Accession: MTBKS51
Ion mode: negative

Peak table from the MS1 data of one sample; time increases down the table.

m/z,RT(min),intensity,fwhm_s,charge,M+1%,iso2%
103.920,9.50,1.3e1,17,-,-,-
143.870,9.50,7.1e0,5,-,-,-
157.868,9.50,5.1e0,4,-,-,-
205.837,9.50,5.1e0,5,-,-,-
765.528,9.50,2.0e0,6,-,-,-
183.021,9.50,1.3e1,5,-,-,-
134.988,9.50,1.1e1,4,-,-,-
913.458,9.50,2.0e0,5,-,-,-
172.868,9.51,9.6e0,3,-,-,-
127.934,9.51,4.7e0,4,-,-,-
218.986,9.51,4.1e0,3,-,-,-
118.990,9.51,4.1e0,4,-,-,-
127.869,9.52,1.6e1,7,-,-,-
134.901,9.53,1.3e1,3,-,-,-
265.845,9.53,2.0e0,5,-,-,-
524.706,9.54,2.0e0,5,-,-,-
255.846,9.54,2.0e0,5,-,-,-
142.936,9.55,4.1e0,7,-,-,-
157.863,9.56,8.1e0,14,-,-,-
164.898,9.56,3.0e0,4,-,-,-
136.887,9.56,8.1e0,5,-,-,-
162.987,9.57,1.5e1,3,-,-,-
145.933,9.57,1.3e1,7,-,-,-
169.895,9.57,7.1e0,6,-,-,-
199.883,9.57,4.0e0,4,-,-,-
126.934,9.57,3.0e0,5,-,-,-
405.280,9.58,1.3e1,7,-,-,-
173.876,9.58,1.3e1,4,-,-,-
160.893,9.58,4.1e0,4,-,-,-
112.985,9.59,6.1e0,7,-,-,-
129.873,9.59,4.3e0,4,-,-,-
118.930,9.60,8.1e0,4,-,-,-
135.901,9.60,7.5e0,8,-,-,-
368.981,9.61,2.1e1,4,-,-,-
660.488,9.61,2.0e0,5,-,-,-
101.930,9.61,9.1e0,6,-,-,-
160.847,9.62,1.4e1,6,-,-,-
199.854,9.62,7.1e0,5,-,-,-
163.861,9.63,1.6e1,5,-,-,-
168.985,9.63,1.0e1,2,-,-,-
272.791,9.63,8.1e0,6,-,-,-
128.883,9.63,3.0e0,6,-,-,-
100.935,9.65,2.5e1,10,-,-,-
172.834,9.65,1.4e1,3,-,-,-
183.015,9.65,1.2e1,5,-,-,-
127.872,9.66,2.0e1,8,-,-,-
270.864,9.67,4.1e0,5,-,-,-
112.992,9.67,4.1e0,3,-,-,-
114.938,9.67,1.4e1,19,-,-,-
118.997,9.67,8.5e0,7,-,-,-
197.859,9.67,6.8e0,3,-,-,-
150.910,9.67,5.1e0,4,-,-,-
187.981,9.68,6.9e0,4,-,-,-
162.934,9.69,5.1e0,5,-,-,-
162.839,9.70,1.7e1,6,-,-,-
125.931,9.70,1.2e1,7,-,-,-
800.547,9.70,2.0e0,5,-,-,-
178.979,9.71,1.4e1,5,-,-,-
141.873,9.71,1.3e1,8,-,-,-
195.139,9.72,3.0e0,3,-,-,-
197.814,9.73,2.0e1,3,-,-,-
145.932,9.73,1.6e1,5,-,-,-
199.852,9.73,1.1e1,3,-,-,-
130.883,9.73,3.0e0,5,-,-,-
133.905,9.73,3.0e0,3,-,-,-
162.981,9.74,1.3e1,4,-,-,-
160.851,9.74,1.2e1,7,-,-,-
119.910,9.74,4.1e0,3,-,-,-
170.829,9.75,7.1e0,4,-,-,-
100.932,9.76,2.3e1,10,-,-,-
146.893,9.77,4.6e0,5,-,-,-
103.921,9.78,1.6e1,9,-,-,-
190.933,9.78,7.1e0,5,-,-,-
134.989,9.78,1.2e1,8,-,-,-
195.815,9.79,1.7e1,3,-,-,-
103.924,9.79,1.5e1,6,-,-,-
101.933,9.79,7.1e0,3,-,-,-
218.985,9.79,4.1e0,4,-,-,-
162.991,9.80,1.1e1,4,-,-,-
173.872,9.81,1.9e1,7,-,-,-
112.992,9.81,6.9e0,5,-,-,-
175.876,9.81,4.1e0,8,-,-,-
312.737,9.81,3.0e0,4,-,-,-
168.985,9.82,8.1e0,4,-,-,-
125.872,9.83,3.5e1,6,-,-,-
162.841,9.83,2.0e1,9,-,-,-
134.891,9.84,2.0e1,4,-,-,-
144.928,9.84,8.9e0,3,-,-,-
145.932,9.85,1.2e1,5,-,-,-
118.996,9.85,6.1e0,5,-,-,-
179.846,9.85,5.1e0,4,-,-,-
215.880,9.85,4.1e0,3,-,-,-
125.875,9.86,3.0e1,6,-,-,-
160.843,9.86,2.1e1,5,-,-,-
197.807,9.86,1.7e1,4,-,-,-
141.871,9.87,1.6e1,3,-,-,-
178.975,9.87,1.1e1,5,-,-,-
151.876,9.88,5.1e0,7,-,-,-
532.277,9.89,1.8e1,5,-,-,-
100.928,9.89,2.4e1,3,-,-,-
134.897,9.90,2.1e1,8,-,-,-
195.814,9.90,1.7e1,7,-,-,-
206.973,9.91,1.8e1,4,-,-,-
146.937,9.92,1.7e1,6,-,-,-
584.202,9.92,1.4e1,7,-,-,-
104.930,9.92,3.0e0,5,-,-,-
132.869,9.93,4.1e0,4,-,-,-
143.868,9.94,7.1e0,5,-,-,-
125.872,9.95,2.8e1,4,-,-,-
486.277,9.95,1.7e1,5,-,-,-
129.865,9.95,5.1e0,6,-,-,-
157.868,9.96,9.1e0,3,-,-,-
104.930,9.97,3.0e0,5,-,-,-
262.843,9.98,4.1e0,4,-,-,-
405.270,9.99,1.4e1,6,-,-,-
216.857,9.99,1.0e1,4,-,-,-
124.899,9.99,3.0e0,3,-,-,-
135.901,10.00,1.1e1,6,-,-,-
197.809,10.00,2.2e1,9,-,-,-
160.845,10.00,2.1e1,6,-,-,-
163.857,10.00,9.1e0,4,-,-,-
118.992,10.01,8.1e0,4,-,-,-
458.176,10.01,5.1e0,5,-,-,-
159.871,10.02,9.3e0,5,-,-,-
162.843,10.03,2.1e1,6,-,-,-
339.203,10.04,1.0e1,4,-,-,-
125.931,10.05,1.2e1,4,-,-,-
178.979,10.05,9.1e0,6,-,-,-
162.982,10.05,8.1e0,6,-,-,-
584.201,10.06,7.1e0,3,-,-,-
293.189,10.06,6.1e0,5,-,-,-
104.928,10.06,4.1e0,4,-,-,-
676.365,10.07,2.9e1,15,-,-,-
122.902,10.07,4.1e0,6,-,-,-
189.864,10.08,3.0e0,4,-,-,-
102.949,10.09,2.7e1,10,-,-,-
137.007,10.10,3.4e1,8,-,-,-
325.175,10.10,4.1e0,4,-,-,-
125.875,10.11,3.6e1,15,-,-,-
134.896,10.11,2.3e1,11,-,-,-
134.986,10.11,1.0e1,12,-,-,-
200.854,10.11,7.1e0,5,-,-,-
146.932,10.12,1.2e1,4,-,-,-
405.272,10.13,1.4e1,3,-,-,-
677.354,10.13,1.2e1,4,-,-,-
649.313,10.13,1.2e1,6,-,-,-
172.828,10.13,1.2e1,4,-,-,-
141.873,10.13,1.1e1,6,-,-,-
205.847,10.14,1.3e1,7,-,-,-
270.861,10.14,5.1e0,4,-,-,-
101.943,10.15,7.1e0,4,-,-,-
144.922,10.16,1.6e1,6,-,-,-
168.832,10.16,8.1e0,6,-,-,-
100.933,10.17,3.1e1,49,-,-,-
145.929,10.17,1.3e1,5,-,-,-
775.288,10.17,4.1e0,5,-,-,-
163.857,10.18,1.3e1,7,-,-,-
103.919,10.19,1.1e1,6,-,-,-
199.815,10.19,1.0e1,4,-,-,-
485.280,10.20,3.5e1,11,-,-,-
125.927,10.20,1.2e1,4,-,-,-
118.928,10.20,1.1e1,5,-,-,-
153.873,10.20,6.6e0,3,-,-,-
157.872,10.21,6.1e0,5,-,-,-
272.796,10.21,1.0e1,3,-,-,-
585.210,10.21,4.1e0,6,-,-,-
112.985,10.22,9.1e0,5,-,-,-
330.985,10.22,5.1e0,4,-,-,-
183.014,10.23,1.1e1,4,-,-,-
609.281,10.24,6.1e0,3,-,-,-
162.984,10.25,1.4e1,4,-,-,-
521.258,10.25,5.1e0,4,-,-,-
198.861,10.25,5.1e0,4,-,-,-
630.220,10.25,5.1e0,4,-,-,-
339.201,10.27,1.2e1,4,-,-,-
162.840,10.27,2.4e1,15,-,-,-
159.880,10.27,1.2e1,3,-,-,-
187.860,10.27,8.1e0,3,-,-,-
134.892,10.28,1.7e1,4,-,-,-
585.210,10.28,4.1e0,6,-,-,-
649.317,10.29,9.7e0,3,-,-,-
134.989,10.30,1.2e1,6,-,-,-
722.360,10.30,9.2e0,4,-,-,-
172.832,10.32,1.5e1,3,-,-,-
144.929,10.32,7.3e0,5,-,-,-
199.856,10.32,1.2e1,7,-,-,-
677.372,10.32,7.1e0,4,-,-,-
174.830,10.32,7.1e0,7,-,-,-
171.935,10.32,4.1e0,4,-,-,-
531.285,10.33,3.2e1,4,-,-,-
405.276,10.33,2.0e1,4,-,-,-
146.941,10.33,1.6e1,8,-,-,-
129.870,10.34,5.1e0,6,-,-,-
125.934,10.35,2.0e1,3,-,-,-
195.812,10.36,1.5e1,9,-,-,-
103.919,10.36,1.5e1,11,-,-,-
339.207,10.36,1.0e1,8,-,-,-
774.240,10.36,6.1e0,4,-,-,-
152.897,10.36,5.3e0,4,-,-,-
103.923,10.37,1.4e1,12,-,-,-
